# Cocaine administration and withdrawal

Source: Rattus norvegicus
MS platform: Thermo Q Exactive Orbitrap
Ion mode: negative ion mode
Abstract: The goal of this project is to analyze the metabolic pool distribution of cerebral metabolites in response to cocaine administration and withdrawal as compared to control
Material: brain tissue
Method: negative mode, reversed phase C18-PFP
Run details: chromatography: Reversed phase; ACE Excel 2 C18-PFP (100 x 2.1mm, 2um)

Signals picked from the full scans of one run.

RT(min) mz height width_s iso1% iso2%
6.05 829.2 2.0e4 6 66 -
6.05 929.8 1.9e4 3 - -
6.05 907.6 1.7e4 2 - -
6.05 632.1 1.6e4 3 - -
6.05 834.8 1.3e4 8 - -
6.05 429.0 1.3e4 6 - -
6.05 865.5 1.2e4 5 65 -
6.05 869.3 1.1e4 3 - -
6.05 692.8 1.1e4 3 - -
6.05 881.8 9.8e3 6 - -
6.05 605.7 9.5e3 2 - -
6.05 187.1 7.5e3 5 - -
6.05 974.1 6.8e3 3 - -
6.05 509.5 6.1e3 4 - -
6.05 619.8 5.7e3 10 - -
6.06 845.7 2.8e4 14 - -
6.06 847.4 1.9e4 10 71 -
6.06 913.2 1.9e4 10 - -
6.06 743.5 1.6e4 9 - -
6.06 825.9 1.6e4 3 - -
6.06 871.5 1.5e4 6 - -
6.06 980.7 1.5e4 8 - -
6.06 695.5 1.2e4 2 - -
6.06 797.2 1.1e4 2 - -
6.06 777.5 6.8e3 3 - -
6.06 678.9 5.8e3 3 - -
6.06 249.1 5.8e3 6 - -
6.06 950.4 5.7e3 2 - -
6.07 782.7 3.8e4 3 26 -
6.07 899.5 1.4e4 4 - -
6.07 953.0 1.4e4 3 - -
6.07 905.4 1.3e4 4 - -
6.07 637.0 1.2e4 3 - -
6.07 970.6 1.0e4 5 - -
6.07 706.4 8.7e3 6 - -
6.07 693.8 8.5e3 4 - -
6.07 671.2 8.4e3 3 - -
6.07 968.8 7.8e3 2 - -
6.07 818.8 6.2e3 6 - -
6.07 941.2 6.2e3 8 - -
6.07 598.7 5.8e3 5 - -
6.07 625.3 2.9e4 10 - -
6.07 631.1 1.5e4 2 - -
6.07 929.4 1.4e4 7 - -
6.07 791.7 1.2e4 7 - -
6.07 923.0 1.1e4 9 - -
6.07 506.5 1.0e4 3 - -
6.07 932.7 8.5e3 2 - -
6.07 982.7 8.2e3 5 - -
6.07 638.6 7.3e3 4 - -
6.07 508.5 6.9e3 9 - -
6.07 105.0 6.8e3 2 - -
6.08 311.4 3.9e4 6 - -
6.08 343.3 3.0e4 3 - -
6.08 527.4 2.3e4 3 - -
6.08 945.7 2.1e4 4 - -
6.08 912.0 1.3e4 4 - -
6.08 917.6 1.2e4 7 - -
6.08 993.4 1.2e4 4 - -
6.08 957.2 9.6e3 10 - -
6.08 677.6 7.8e3 7 - -
6.08 744.6 7.6e3 6 - -
6.08 700.7 7.1e3 5 - -
6.08 840.3 6.8e3 6 - -
6.08 377.1 6.1e3 3 - -
6.08 705.5 5.6e3 4 - -
6.08 433.4 5.5e3 2 - -
6.09 447.5 3.9e4 3 22 -
6.09 435.0 2.9e4 3 - -
6.09 657.8 2.0e4 4 - -
6.09 298.4 1.7e4 2 - -
6.09 748.6 1.4e4 6 77 -
6.09 872.6 1.3e4 9 - -
6.09 642.6 1.3e4 6 - -
6.09 683.2 1.1e4 6 - -
6.09 880.2 1.0e4 5 - -
6.09 953.9 9.5e3 3 - -
6.09 724.5 9.0e3 3 - -
6.09 851.5 8.2e3 3 - -
6.09 404.9 7.9e3 4 - -
6.10 952.3 1.5e4 8 - -
6.10 709.2 1.3e4 8 - -
6.10 934.0 8.9e3 4 - -
6.10 676.8 8.3e3 8 - -
6.10 815.9 8.2e3 3 - -
6.10 313.2 6.9e3 4 - -
6.10 735.4 6.8e3 8 - -
6.10 854.1 6.2e3 3 - -
6.10 745.8 6.0e3 3 - -
6.10 351.3 2.7e4 5 - -
6.10 533.5 2.1e4 4 28 -
6.10 946.3 1.6e4 3 - -
6.10 835.6 1.5e4 5 - -
6.10 971.6 1.4e4 4 - -
6.10 986.4 1.3e4 5 77 -
6.10 528.5 1.2e4 3 - -
6.10 806.1 1.1e4 4 - -
6.10 685.0 9.5e3 3 - -
6.10 796.5 7.3e3 3 - -
6.10 127.1 7.3e3 4 - -
